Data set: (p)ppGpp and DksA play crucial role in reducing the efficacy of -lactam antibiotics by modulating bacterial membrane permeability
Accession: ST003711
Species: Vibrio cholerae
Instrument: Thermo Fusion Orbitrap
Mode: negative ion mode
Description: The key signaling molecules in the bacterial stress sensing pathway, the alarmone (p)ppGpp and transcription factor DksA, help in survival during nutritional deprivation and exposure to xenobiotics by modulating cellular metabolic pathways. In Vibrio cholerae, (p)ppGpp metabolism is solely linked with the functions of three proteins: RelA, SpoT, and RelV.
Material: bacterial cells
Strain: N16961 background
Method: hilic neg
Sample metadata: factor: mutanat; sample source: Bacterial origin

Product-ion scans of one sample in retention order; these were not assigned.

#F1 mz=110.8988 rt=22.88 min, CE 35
Strong | 68.9023,70.9638,93.1207

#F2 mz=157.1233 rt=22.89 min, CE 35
Strong | 59.0135

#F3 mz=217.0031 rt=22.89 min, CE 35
Strong | 59.0135,174.9918
Weak | 110.9786,118.9299

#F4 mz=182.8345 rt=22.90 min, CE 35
Strong | 55.4395,59.6625,65.8664,72.5823,74.7537,76.0122,82.4993,108.9014,141.8227,152.3629

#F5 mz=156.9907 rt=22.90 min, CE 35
Strong | 59.0135

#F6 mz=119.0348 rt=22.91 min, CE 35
Strong | 59.0135

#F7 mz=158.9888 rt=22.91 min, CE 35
Strong | 59.0135
Weak | 61.0176

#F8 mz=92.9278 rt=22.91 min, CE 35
Strong | 59.0134,60.6306,65.0140

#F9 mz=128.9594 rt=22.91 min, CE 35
Strong | 53.2301,62.6369,63.7622,81.0039,83.3338,85.4988,99.1306,105.6054,114.4547,124.4628

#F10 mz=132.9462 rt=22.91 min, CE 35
Strong | 55.3538,55.3833,55.8607,59.0134,59.5051,60.7480,69.3849,73.4849,82.8299,92.8390

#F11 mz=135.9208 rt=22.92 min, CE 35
Strong | 61.9880
Weak | 63.0121,63.9249,105.1018,107.0493

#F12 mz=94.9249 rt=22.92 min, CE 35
Strong | 51.0584,55.3554,60.4858,63.2708,65.6370,69.0020,70.7512,74.5080,76.9696,89.5610

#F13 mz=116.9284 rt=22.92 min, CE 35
Strong | 50.8284,53.1470,54.0954,59.0134,63.3079,80.3326,93.5454,99.9252,100.2760,116.9277

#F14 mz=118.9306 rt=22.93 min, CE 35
Strong | 59.0135

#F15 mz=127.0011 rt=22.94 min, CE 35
Strong | 59.0135
Weak | 50.0319,54.3216,62.7312,67.4772,68.7146,80.3594,80.4587,96.3414

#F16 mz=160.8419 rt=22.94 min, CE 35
Strong | 51.6090,55.2944,56.4582,69.2280,93.7165,101.2075,119.3942,127.3184,150.3658,160.8416

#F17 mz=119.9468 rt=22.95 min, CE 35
Strong | 59.0135
Weak | 60.0168

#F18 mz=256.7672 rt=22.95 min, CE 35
Strong | 59.0134,108.9015
Weak | 54.0631,58.9375,59.0149,83.9053,192.0930,207.0141,207.2600,241.1509

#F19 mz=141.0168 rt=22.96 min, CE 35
Strong | 59.0135

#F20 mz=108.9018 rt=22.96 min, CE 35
Strong | 54.9879,65.3152,66.3930,69.1320,73.9508,76.0424,93.7224

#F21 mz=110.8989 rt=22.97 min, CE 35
Strong | 56.8887,61.5485,63.7840,64.1910,65.7627,75.7375,81.6593,83.8517,92.5665,109.3368

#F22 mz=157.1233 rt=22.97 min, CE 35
Strong | 59.0135

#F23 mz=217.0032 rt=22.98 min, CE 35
Strong | 59.0135,174.9919
Weak | 77.1085,209.1363

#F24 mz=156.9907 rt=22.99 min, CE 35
Strong | 59.0135

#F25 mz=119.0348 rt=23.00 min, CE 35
Strong | 59.0135

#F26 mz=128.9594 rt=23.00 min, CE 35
Strong | 54.5820,55.7032,55.7984,58.5367,64.7072,68.7764,87.5624

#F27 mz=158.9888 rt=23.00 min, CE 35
Strong | 59.0135
Weak | 61.0176

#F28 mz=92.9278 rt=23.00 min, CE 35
Strong | 59.0134,65.0140,67.2754,88.7280

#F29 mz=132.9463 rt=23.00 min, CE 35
Strong | 59.0135,62.0927,113.1525
Weak | 108.0324

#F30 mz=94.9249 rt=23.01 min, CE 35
Strong | 51.7347,53.5651,67.7017,73.9891,75.3254,76.9695,81.3331,87.6885

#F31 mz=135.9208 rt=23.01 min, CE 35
Strong | 61.9880
Weak | 51.9731,55.8403,56.5752,63.4054,64.6207,65.0962,67.6803,95.6825,114.5842
